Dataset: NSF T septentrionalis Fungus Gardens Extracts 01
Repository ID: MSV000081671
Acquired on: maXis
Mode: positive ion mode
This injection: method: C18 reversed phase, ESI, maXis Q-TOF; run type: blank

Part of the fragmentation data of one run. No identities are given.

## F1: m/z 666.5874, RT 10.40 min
strong (>30%): 549.488
medium (5-30%): 251.241 349.289 351.299 352.306 367.298 369.313 399.366 403.312 411.353 550.490 551.492 565.510 571.467 572.470
weak (<5%): 177.128 225.224 265.260 295.283 305.298 311.289 329.333 333.298 350.282 353.297 356.064 359.032 365.309 366.318 383.319 478.504 484.250 519.362 549.557 563.511 566.502

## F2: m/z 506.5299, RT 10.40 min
strong (>30%): 242.280 256.264 268.302 338.341 403.317 503.307
medium (5-30%): 228.230 243.291 255.132 289.786 302.020 324.321 339.334 381.803 397.799 404.327 425.396 442.968 453.789 457.275 463.425 476.467

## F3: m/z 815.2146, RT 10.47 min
strong (>30%): 299.063 355.068
medium (5-30%): 221.084 225.041 239.095 240.098 242.863 281.052 285.008 300.056 301.060 305.016 341.014 344.980 345.983 356.074 357.073 359.027 360.029 361.028 373.081 375.086 400.986 415.047 416.040 418.996 429.114 549.483 813.616
weak (<5%): 223.071 225.224 269.991 431.086 555.108 577.515 813.688

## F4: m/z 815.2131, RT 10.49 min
strong (>30%): 239.093 299.064 344.972 355.072 415.034 535.476
medium (5-30%): 178.075 221.086 225.044 227.047 241.095 254.185 266.998 281.048 283.047 285.012 304.023 327.962 346.977 356.068 357.064 359.030 360.036 374.088 417.000 418.999 422.338 430.431 433.389 549.491 577.066 577.524 623.749 691.486 807.028 812.532

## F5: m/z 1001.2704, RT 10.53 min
strong (>30%): 223.065 281.050 299.065 355.071 429.088 430.090
medium (5-30%): 223.097 224.063 225.058 227.017 268.987 285.009 286.023 297.079 300.065 301.071 341.016 356.072 357.071 359.031 359.070 360.031 360.071 361.033 371.106 372.102 374.076 415.041 416.048 431.096 432.088 445.115 446.124 447.111 449.082 554.023

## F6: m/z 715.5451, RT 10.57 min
strong (>30%): 195.004 523.476 577.517 578.523 713.465
medium (5-30%): 225.090 265.254 294.286 433.304 434.318 475.244 524.476 545.454 713.549
weak (<5%): 184.072 207.222 226.219 227.101 237.082 251.108 267.272 301.256 308.293 313.278 525.469 597.485 712.632 713.672

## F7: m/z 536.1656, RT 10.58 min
strong (>30%): 281.051 299.062 300.062
medium (5-30%): 225.044 239.096 282.052 283.043 301.060 326.967 327.968 341.020 344.978 345.980 346.973 359.027 415.034 416.038
weak (<5%): 223.068 266.998 417.035

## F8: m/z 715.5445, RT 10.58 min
strong (>30%): 523.471 577.519 578.520 713.464
medium (5-30%): 195.003 239.233 265.253 294.280 299.262 308.286 433.307 524.476 563.500 575.503 644.527 713.565
weak (<5%): 187.074 225.093 240.241 253.257 272.256 303.230 339.288 434.310 525.465 526.473 545.451 645.538 680.555 682.557 713.675

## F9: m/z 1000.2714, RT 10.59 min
strong (>30%): 299.065 355.070 356.073 429.090
medium (5-30%): 223.064 224.064 225.048 281.051 285.005 300.061 301.062 341.017 357.065 358.068 359.031 360.031 361.026 371.104 372.114 373.097 374.079 415.033 417.026 430.085 431.087 445.124 446.114 503.106
weak (<5%): 239.098 332.255 359.074 401.979 416.032 504.108 574.413 852.511

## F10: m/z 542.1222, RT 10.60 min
strong (>30%): 301.059 542.122
medium (5-30%): 281.051 282.052 283.048 299.061 300.064 302.062 303.063 329.958 346.971
weak (<5%): 210.033 225.063 227.039 239.095 267.019 268.996 284.051 285.031 285.064 286.048 304.059 327.970 328.964 344.013 345.985 347.974 348.979 361.017 363.027 364.042 417.033 418.038 419.029 420.035 540.550

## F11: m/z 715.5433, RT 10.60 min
strong (>30%): 523.475 577.516 713.465
medium (5-30%): 195.003 199.077 211.075 225.089 225.221 251.106 294.276 433.308 524.482 563.469 578.524 644.528 713.551 715.533
weak (<5%): 177.159 191.087 195.078 204.114 207.221 215.051 224.096 251.255 299.252 327.285 333.190 433.339 525.480 545.454 577.716 645.542 681.544

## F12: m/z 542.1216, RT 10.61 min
strong (>30%): 542.124
medium (5-30%): 281.051 283.051 284.057 299.061 300.066 301.058 302.058 303.059 328.965 346.981
weak (<5%): 210.033 225.043 226.041 227.041 239.091 241.102 250.996 268.995 269.993 282.056 285.048 304.059 329.958 343.014 344.015 344.996 345.973 347.979 348.980 360.027 361.024 362.024 363.035 418.029 419.039

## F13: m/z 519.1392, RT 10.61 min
strong (>30%): 281.051 299.063
medium (5-30%): 185.076 191.053 207.038 223.057 225.042 228.025 239.093 265.018 266.996 283.031 285.030 300.067 301.053 302.065 310.000 326.962 337.108 344.971 345.982 346.981 352.189 359.025 415.265 417.029 487.457 516.463 517.288 517.514
weak (<5%): 329.966 339.120 341.223 361.010 438.377 517.455

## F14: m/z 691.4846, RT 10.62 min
strong (>30%): 327.078 439.205 453.217 523.469 565.342 566.351 575.500 691.480
medium (5-30%): 203.078 208.087 261.220 301.202 311.303 321.136 326.282 340.292 360.029 371.008 377.318 395.317 395.470 415.354 417.323 440.200 454.216 549.493 576.513 577.528 579.366 580.361 590.516 593.372 597.474 675.609 687.559 688.587

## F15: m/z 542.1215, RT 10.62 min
strong (>30%): 301.060 542.122
medium (5-30%): 225.038 282.058 283.048 299.063 300.061 302.062 303.053 346.973 347.974 348.970 360.029 417.040 418.035
weak (<5%): 225.076 239.094 241.098 242.092 265.018 268.995 281.052 284.043 285.040 286.032 326.967 329.965 345.016 357.070 361.030 362.024 363.018 419.022 419.050 420.016 540.544

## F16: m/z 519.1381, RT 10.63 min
strong (>30%): 299.060 344.975
medium (5-30%): 195.099 209.014 224.069 225.040 235.050 239.093 256.260 262.211 265.021 281.054 282.058 283.032 285.008 300.068 301.057 302.059 317.067 326.963 329.969 341.026 342.995 345.980 346.969 359.038 360.026 361.040 399.001 415.030 462.470 467.477 516.459 516.516 517.303 517.458

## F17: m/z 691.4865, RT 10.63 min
strong (>30%): 327.077 439.201 453.218 565.342 566.350 575.501 576.507 691.485
medium (5-30%): 204.139 233.225 234.231 237.223 239.263 252.184 265.254 282.278 308.268 325.279 400.320 440.206 449.196 454.226 522.417 523.473 549.492 553.522 567.338 577.537 579.366 580.365 590.531 646.417 647.516 688.495 689.482 689.619

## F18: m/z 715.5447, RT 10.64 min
strong (>30%): 523.472 577.519 578.522 713.466
medium (5-30%): 187.079 195.002 197.095 225.094 227.107 239.241 251.108 265.124 339.304 524.483 564.485 575.497 713.535
weak (<5%): 198.071 205.197 214.163 221.103 224.086 239.102 253.116 253.254 255.137 267.036 294.276 340.228 433.306 434.305 525.473 545.457 579.537 713.582 715.554

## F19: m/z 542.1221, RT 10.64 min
strong (>30%): 299.064 301.058 302.060 542.125
medium (5-30%): 223.087 225.044 227.058 232.088 239.093 265.022 270.211 281.051 282.052 283.050 283.267 284.052 284.284 285.003 285.036 287.007 300.062 302.103 303.059 329.965 346.973 347.976 358.063 361.020 418.031 420.029 444.204 484.448 539.535 540.275 540.491 540.564

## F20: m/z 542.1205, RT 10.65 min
strong (>30%): 283.046 299.068 300.057 301.059 303.054 542.123
medium (5-30%): 175.016 209.032 210.034 221.095 223.060 223.080 224.083 227.042 240.096 241.091 243.094 265.199 268.010 284.050 284.206 285.024 285.054 302.057 304.050 329.964 343.013 346.971 347.223 347.971 359.074 362.028 418.036 465.376 539.440 540.528

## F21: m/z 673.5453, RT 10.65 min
strong (>30%): 377.316 575.496 673.550
medium (5-30%): 191.189 222.113 234.232 237.222 245.201 246.185 252.248 301.220 319.290 324.302 325.275 331.303 332.282 349.286 363.298 378.302 391.299 395.356 397.334 469.322 471.171 550.515 551.490 560.499 563.497 572.475 575.590 576.517 640.550 655.527 670.601 671.510 671.594

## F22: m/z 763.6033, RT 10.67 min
strong (>30%): 603.533 763.607
medium (5-30%): 243.098 247.116 283.261 284.275 305.097 306.092 425.343 426.354 436.795 625.515 627.535 643.528 723.480 724.497 725.543 728.440 760.489 761.615
weak (<5%): 236.006 278.284 282.059 283.064 287.247 347.294 384.159 412.176 437.194 441.366 470.269 532.476 577.531 581.392 706.499 727.535

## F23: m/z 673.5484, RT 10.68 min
strong (>30%): 673.545
medium (5-30%): 185.136 227.125 227.191 228.131 233.189 233.231 234.226 239.239 243.214 245.227 253.257 265.249 311.259 355.299 359.306 368.311 377.321 378.303 380.755 391.290 395.330 407.444 421.346 427.304 535.480 536.475 550.495 551.506 559.472 560.480 563.527 575.501 576.510 577.520 670.620

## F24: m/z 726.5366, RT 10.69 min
strong (>30%): 195.008 563.500 589.519 726.545
medium (5-30%): 189.133 189.162 197.074 217.205 218.119 230.110 232.028 238.114 240.259 262.104 271.105 279.085 330.169 380.364 381.354 386.225 414.372 423.277 427.216 445.235 454.295 466.296 522.363 535.471 536.469 551.488 585.482 586.485 615.502 683.462 684.463 713.063

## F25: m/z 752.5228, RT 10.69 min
strong (>30%): 413.343 414.349 565.343 589.525 611.497 612.506 691.487 692.494 709.488
medium (5-30%): 198.975 232.175 261.195 283.266 325.292 327.076 350.052 353.239 402.364 426.271 439.192 453.240 477.174 523.470 551.319 566.332 577.510 579.361 580.360 581.525 587.394 691.377 710.480 713.485 749.482 749.632 750.475

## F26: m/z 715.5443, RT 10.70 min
strong (>30%): 195.004 523.475 577.519 713.466
medium (5-30%): 227.112 294.278 524.477 578.520
weak (<5%): 221.126 225.094 239.233 525.479 563.497 575.505

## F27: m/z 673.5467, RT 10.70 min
strong (>30%): 575.501 673.546
medium (5-30%): 211.038 227.132 239.177 251.239 267.273 281.174 287.132 342.310 349.235 351.276 355.071 365.344 368.281 377.315 378.296 387.304 395.327 397.339 491.309 523.266 550.495 559.475 561.523 562.494 563.502 572.474 576.524 642.545 656.521 659.579 670.464 670.578 670.621 671.575

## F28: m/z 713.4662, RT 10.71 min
strong (>30%): 523.471 713.470
medium (5-30%): 195.006 203.106 524.476 577.520
weak (<5%): 203.185 207.208 224.001 234.151 237.126 251.111 252.112 253.121 258.154 299.261 325.269 407.359 415.007 434.299 454.221 489.329 525.482 545.463 565.346 575.509 589.552 590.510 591.540 612.512 682.568 683.565 692.499 693.494 694.497 710.164

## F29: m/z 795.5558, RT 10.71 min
strong (>30%): 795.548
medium (5-30%): 204.108 223.168 251.088 260.099 320.171 371.145 408.280 474.990 480.335 509.179 518.280 721.510 756.674 763.530 765.521 791.644 792.589
weak (<5%): 213.088 223.151 225.255 266.170 272.162 287.087 288.094 291.081 343.158 378.298 407.204 549.488 563.489 564.489 699.490 739.455 744.904 792.655

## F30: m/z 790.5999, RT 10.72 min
strong (>30%): 223.096 453.376 563.512 788.507 788.576
medium (5-30%): 181.101 187.158 189.170 207.112 215.162 228.940 233.227 243.136 275.089 277.160 284.129 287.104 295.165 299.274 305.177 313.296 316.202 319.101 319.204 323.212 353.208 365.166 372.359 516.338 606.405 692.500 699.523 740.576 747.638 773.567 788.656

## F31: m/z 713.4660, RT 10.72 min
strong (>30%): 523.472 713.464
medium (5-30%): 195.002 524.474 577.523 590.521 693.492
weak (<5%): 183.113 201.159 223.118 225.089 227.102 255.211 265.121 299.261 317.162 327.294 331.208 337.306 354.203 361.026 407.196 525.480 566.350 567.350 591.518 611.491 612.501 613.521 674.607 682.537 683.523 692.500 694.492 694.599 710.615

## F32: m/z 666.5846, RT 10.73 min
strong (>30%): 351.302 369.312 385.309 387.320 549.485 550.489 571.465
medium (5-30%): 175.016 181.159 201.188 223.043 233.153 237.217 239.233 251.166 333.289 349.277 352.285 365.318 366.299 367.299 368.294 370.314 371.037 383.323 399.362 403.327 404.314 413.210 417.232 565.504 566.510 632.628 647.580 664.379 664.569

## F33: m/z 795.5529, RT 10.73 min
strong (>30%): 287.092 705.521 795.558
medium (5-30%): 175.146 190.060 222.010 223.129 225.159 246.118 263.099 273.981 274.049 284.960 300.277 326.121 382.204 407.178 410.232 425.191 478.158 478.341 523.468 524.460 563.504 579.377 594.550 606.500 666.971 683.454 684.470 713.448 739.448 753.481 765.539 775.485 793.520

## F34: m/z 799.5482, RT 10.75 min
strong (>30%): 705.523 706.523
medium (5-30%): 229.082 707.533 739.446 795.541 796.561 797.564
weak (<5%): 251.093 277.160 280.971 281.132 345.196 349.240 377.349 436.203 485.297 549.482 685.561

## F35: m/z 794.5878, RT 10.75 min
strong (>30%): 133.980 187.154 233.083 234.081 251.095 274.045 705.540 739.457 790.625 791.615 792.623
medium (5-30%): 183.097 191.069 201.163 217.085 252.115 260.152 265.156 295.169 299.280 325.212 361.265 367.344 374.289 417.225 477.482 499.320 523.471 543.402 563.528 575.509 651.454 700.476 763.521 765.537 791.517

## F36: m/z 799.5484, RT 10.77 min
strong (>30%): 705.521 706.524
medium (5-30%): 229.085 707.528 708.551 795.549 796.566
weak (<5%): 213.053 723.523

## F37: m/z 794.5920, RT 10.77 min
strong (>30%): 198.977 205.088 233.082 299.259 705.520 790.629 791.626 792.629
medium (5-30%): 177.092 183.114 191.184 200.072 201.166 203.068 217.096 239.196 251.093 260.100 261.110 265.156 267.180 301.131 323.287 325.243 333.220 381.239 415.047 425.394 478.350 495.410 523.476 613.538 659.465 692.518 739.457 765.516

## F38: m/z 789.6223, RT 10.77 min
strong (>30%): 789.620
medium (5-30%): 205.084 251.095 309.277 453.378 454.384
weak (<5%): 201.165 207.210 259.164 271.116 283.201 292.175 305.196 310.271 311.163 311.286 344.980 353.252 379.257 407.098 441.260 523.466 532.429 548.355 563.489 681.518 690.392 701.505 704.551 707.553 713.549 747.390 753.434 771.405 785.665 786.713

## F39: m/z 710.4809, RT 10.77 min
strong (>30%): 523.474 565.345 691.485 692.487
medium (5-30%): 327.076 375.302 393.317 411.320 412.324 439.203 453.216 454.218 524.477 566.350 579.359 580.355 589.525 590.514 611.502 644.528 693.499 707.451 707.587 708.597
weak (<5%): 207.211 233.228 247.244 299.254 376.292 413.205 429.331 450.206 549.487 593.372 612.505 643.534

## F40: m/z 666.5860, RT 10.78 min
strong (>30%): 369.312 385.305 549.485 550.485 571.466 666.594
medium (5-30%): 217.168 224.230 228.209 237.221 238.114 239.232 283.275 312.257 333.297 339.296 347.306 349.284 350.276 351.304 352.299 365.323 367.292 381.300 383.326 386.286 387.321 397.341 398.373 403.312 404.331 411.360 475.369 551.500 565.507 663.575
